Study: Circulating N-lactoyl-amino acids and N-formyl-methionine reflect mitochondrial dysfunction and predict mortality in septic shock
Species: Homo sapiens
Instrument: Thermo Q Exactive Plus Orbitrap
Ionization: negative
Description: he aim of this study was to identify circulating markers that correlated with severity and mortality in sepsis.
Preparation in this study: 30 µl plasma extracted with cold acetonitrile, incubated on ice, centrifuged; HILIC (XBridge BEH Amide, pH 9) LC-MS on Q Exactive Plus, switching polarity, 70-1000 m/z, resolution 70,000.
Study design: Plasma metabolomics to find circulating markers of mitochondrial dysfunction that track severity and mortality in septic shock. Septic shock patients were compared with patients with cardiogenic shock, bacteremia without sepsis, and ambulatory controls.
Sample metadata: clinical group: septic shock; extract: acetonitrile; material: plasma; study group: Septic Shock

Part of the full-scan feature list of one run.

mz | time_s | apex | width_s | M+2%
195.066 | 138 | 1.5e5 | 32 | -
167.083 | 138 | 1.2e5 | 14 | -
353.119 | 138 | 1.1e5 | 14 | -
721.308 | 138 | 1.0e5 | 21 | -
263.060 | 138 | 9.3e4 | 23 | -
131.066 | 138 | 9.2e4 | 7 | -
333.156 | 138 | 8.7e4 | 22 | -
78.818 | 138 | 7.7e4 | 5 | -
80.372 | 138 | 6.4e4 | 6 | -
350.165 | 138 | 5.9e4 | 11 | -
359.208 | 138 | 5.6e4 | 17 | -
507.135 | 138 | 5.6e4 | 17 | -
393.075 | 139 | 1.0e6 | 25 | -
145.087 | 139 | 7.5e5 | 30 | -
255.160 | 139 | 4.3e5 | 20 | -
395.072 | 139 | 3.2e5 | 24 | -
478.294 | 139 | 3.1e5 | 21 | -
309.207 | 139 | 2.5e5 | 18 | -
480.310 | 139 | 2.2e5 | 23 | -
558.234 | 139 | 1.9e5 | 12 | -
395.207 | 139 | 1.6e5 | 43 | -
500.278 | 139 | 1.6e5 | 24 | -
485.240 | 139 | 1.2e5 | 9 | -
436.167 | 139 | 9.4e4 | 27 | -
280.029 | 139 | 9.1e4 | 20 | -
159.033 | 139 | 8.2e4 | 14 | -
355.141 | 139 | 6.9e4 | 25 | -
422.219 | 139 | 6.4e4 | 12 | -
673.242 | 139 | 6.2e4 | 12 | -
102.038 | 139 | 5.8e4 | 50 | -
73.694 | 139 | 5.6e4 | 9 | -
433.281 | 139 | 5.5e4 | 16 | -
439.234 | 140 | 4.1e5 | 14 | -
199.109 | 140 | 1.8e5 | 12 | -
131.076 | 140 | 1.3e5 | 11 | -
179.038 | 140 | 9.0e4 | 31 | -
745.307 | 140 | 8.8e4 | 14 | -
722.314 | 140 | 8.5e4 | 9 | -
274.185 | 140 | 8.4e4 | 18 | -
131.022 | 140 | 8.4e4 | 13 | -
556.325 | 140 | 6.0e4 | 8 | -
259.130 | 140 | 5.7e4 | 6 | -
697.308 | 140 | 5.6e4 | 13 | -
130.066 | 141 | 5.9e5 | 14 | -
181.016 | 141 | 3.6e5 | 17 | -
164.989 | 141 | 3.0e5 | 17 | -
351.145 | 141 | 9.5e4 | 22 | -
158.061 | 141 | 7.3e4 | 17 | -
245.176 | 141 | 7.1e4 | 15 | -
176.101 | 141 | 6.6e4 | 13 | -
590.261 | 142 | 3.0e5 | 13 | -
405.119 | 142 | 1.5e5 | 29 | -
499.182 | 142 | 9.4e4 | 12 | -
256.164 | 142 | 8.7e4 | 19 | -
479.297 | 142 | 8.3e4 | 19 | -
256.133 | 142 | 8.0e4 | 30 | -
105.038 | 142 | 7.6e4 | 17 | -
239.079 | 142 | 6.2e4 | 5 | -
265.075 | 142 | 5.4e4 | 16 | -
174.056 | 144 | 9.9e5 | 16 | -
129.019 | 144 | 4.4e5 | 14 | -
149.047 | 144 | 2.6e5 | 11 | -
476.278 | 144 | 2.2e5 | 22 | -
452.278 | 144 | 2.0e5 | 22 | -
505.138 | 144 | 1.8e5 | 20 | -
163.043 | 144 | 1.3e5 | 10 | -
552.331 | 144 | 1.1e5 | 24 | -
382.071 | 144 | 6.3e4 | 14 | -
83.025 | 145 | 7.9e5 | 33 | -
427.197 | 145 | 7.6e5 | 33 | -
181.054 | 145 | 6.7e5 | 10 | 6
241.075 | 145 | 4.4e5 | 10 | -
182.008 | 145 | 1.8e5 | 19 | -
272.169 | 145 | 1.7e5 | 22 | -
148.077 | 145 | 7.7e4 | 17 | -
213.075 | 145 | 6.6e4 | 10 | -
237.034 | 145 | 6.4e4 | 24 | -
265.065 | 146 | 6.4e5 | 19 | -
679.218 | 146 | 3.0e5 | 11 | -
249.063 | 146 | 2.2e5 | 12 | -
181.020 | 146 | 1.5e5 | 23 | -
312.074 | 146 | 1.0e5 | 33 | -
284.024 | 146 | 1.0e5 | 17 | -
295.166 | 146 | 9.3e4 | 27 | -
127.001 | 146 | 8.0e4 | 31 | -
681.234 | 146 | 7.2e4 | 9 | -
469.081 | 146 | 6.1e4 | 15 | -
175.061 | 147 | 8.5e5 | 11 | -
110.036 | 147 | 1.4e5 | 11 | -
165.019 | 147 | 1.1e5 | 29 | -
106.041 | 147 | 7.3e4 | 14 | -
408.981 | 147 | 6.0e4 | 10 | -
453.213 | 147 | 5.5e4 | 8 | -
240.034 | 148 | 1.2e5 | 22 | -
285.055 | 148 | 6.0e4 | 13 | -
235.082 | 150 | 2.2e5 | 18 | -
432.151 | 150 | 1.1e5 | 6 | -
388.046 | 150 | 6.6e4 | 5 | -
145.014 | 151 | 3.6e5 | 13 | -
361.027 | 151 | 1.9e5 | 20 | -
451.159 | 151 | 1.1e5 | 20 | -
136.892 | 151 | 1.1e5 | 15 | -
176.984 | 151 | 6.0e4 | 7 | -
85.066 | 152 | 3.7e5 | 20 | -
391.135 | 152 | 2.6e5 | 26 | -
267.045 | 152 | 2.5e5 | 19 | -
161.082 | 152 | 2.5e5 | 16 | -
96.970 | 152 | 1.7e5 | 18 | -
145.051 | 152 | 1.5e5 | 10 | -
76.970 | 152 | 1.2e5 | 13 | -
185.046 | 152 | 1.1e5 | 13 | -
99.007 | 152 | 8.8e4 | 30 | -
173.046 | 152 | 8.6e4 | 20 | -
213.071 | 152 | 7.9e4 | 7 | -
447.239 | 152 | 7.7e4 | 24 | -
227.067 | 152 | 7.7e4 | 10 | -
363.024 | 152 | 6.5e4 | 5 | -
129.056 | 153 | 9.6e5 | 18 | -
94.981 | 153 | 8.0e5 | 10 | -
175.098 | 153 | 7.7e5 | 20 | -
203.129 | 153 | 6.9e5 | 18 | -
287.612 | 153 | 4.0e5 | 10 | -
229.145 | 153 | 3.5e5 | 20 | -
172.958 | 153 | 3.3e5 | 7 | -
119.017 | 153 | 3.0e5 | 23 | -
330.099 | 153 | 2.8e5 | 8 | -
175.985 | 153 | 2.1e5 | 9 | -
212.012 | 153 | 1.9e5 | 10 | -
193.035 | 153 | 1.8e5 | 42 | -
213.086 | 153 | 1.8e5 | 7 | -
243.160 | 153 | 1.7e5 | 22 | -
343.213 | 153 | 1.4e5 | 16 | -
269.140 | 153 | 1.4e5 | 13 | -
442.260 | 153 | 1.3e5 | 8 | -
187.098 | 153 | 1.0e5 | 13 | -
117.929 | 153 | 9.2e4 | 14 | -
88.004 | 153 | 8.5e4 | 12 | -
606.256 | 153 | 8.2e4 | 9 | -
411.166 | 153 | 7.4e4 | 13 | -
159.066 | 153 | 7.3e4 | 5 | -
134.061 | 153 | 7.2e4 | 6 | -
297.171 | 153 | 6.9e4 | 29 | -
106.059 | 153 | 6.4e4 | 13 | -
444.276 | 155 | 1.3e6 | 12 | -
226.054 | 155 | 1.1e6 | 8 | -
358.087 | 155 | 9.8e5 | 10 | -
343.140 | 155 | 9.3e5 | 20 | -
314.097 | 155 | 8.2e5 | 11 | -
268.029 | 155 | 8.0e5 | 10 | -
116.929 | 155 | 8.0e5 | 14 | -
113.024 | 155 | 8.0e5 | 35 | -
150.002 | 155 | 7.4e5 | 11 | -
536.169 | 155 | 7.3e5 | 11 | -
208.062 | 155 | 6.9e5 | 18 | -
341.124 | 155 | 6.0e5 | 17 | -
325.084 | 155 | 5.9e5 | 10 | -
657.332 | 155 | 4.5e5 | 10 | -
510.253 | 155 | 3.8e5 | 11 | -
325.130 | 155 | 3.1e5 | 11 | -
265.145 | 155 | 3.0e5 | 12 | -
209.046 | 155 | 2.7e5 | 10 | -
589.339 | 155 | 2.6e5 | 29 | -
283.167 | 155 | 2.1e5 | 12 | -
369.180 | 155 | 1.9e5 | 29 | -
179.035 | 155 | 1.9e5 | 10 | -
227.129 | 155 | 1.8e5 | 20 | -
469.227 | 155 | 1.8e5 | 10 | -
199.098 | 155 | 1.6e5 | 10 | -
288.055 | 155 | 1.3e5 | 16 | -
247.082 | 155 | 1.3e5 | 11 | -
331.140 | 155 | 1.3e5 | 24 | -
170.082 | 155 | 1.2e5 | 13 | -
372.113 | 155 | 1.2e5 | 19 | -
327.154 | 155 | 1.1e5 | 10 | -
301.998 | 155 | 1.1e5 | 23 | -
132.012 | 155 | 1.1e5 | 7 | -
265.029 | 155 | 1.0e5 | 11 | -
173.082 | 155 | 9.2e4 | 25 | -
181.087 | 155 | 9.2e4 | 10 | -
157.014 | 155 | 8.9e4 | 6 | -
260.060 | 155 | 8.9e4 | 11 | -
296.096 | 155 | 8.8e4 | 8 | -
362.082 | 155 | 8.7e4 | 11 | -
214.109 | 155 | 8.2e4 | 12 | -
417.214 | 155 | 7.9e4 | 30 | -
369.187 | 155 | 7.2e4 | 12 | -
427.181 | 155 | 6.5e4 | 7 | -
593.369 | 155 | 6.5e4 | 10 | -
241.145 | 155 | 6.2e4 | 10 | -
85.005 | 156 | 1.2e6 | 35 | -
202.109 | 156 | 8.2e5 | 12 | -
410.083 | 156 | 8.0e5 | 11 | -
275.104 | 156 | 6.5e5 | 18 | -
336.160 | 156 | 6.0e5 | 10 | -
138.986 | 156 | 5.9e5 | 13 | -
403.104 | 156 | 5.8e5 | 13 | -
344.157 | 156 | 5.0e5 | 10 | -
267.075 | 156 | 4.6e5 | 8 | -
327.096 | 156 | 4.1e5 | 12 | -
312.099 | 156 | 3.9e5 | 12 | -
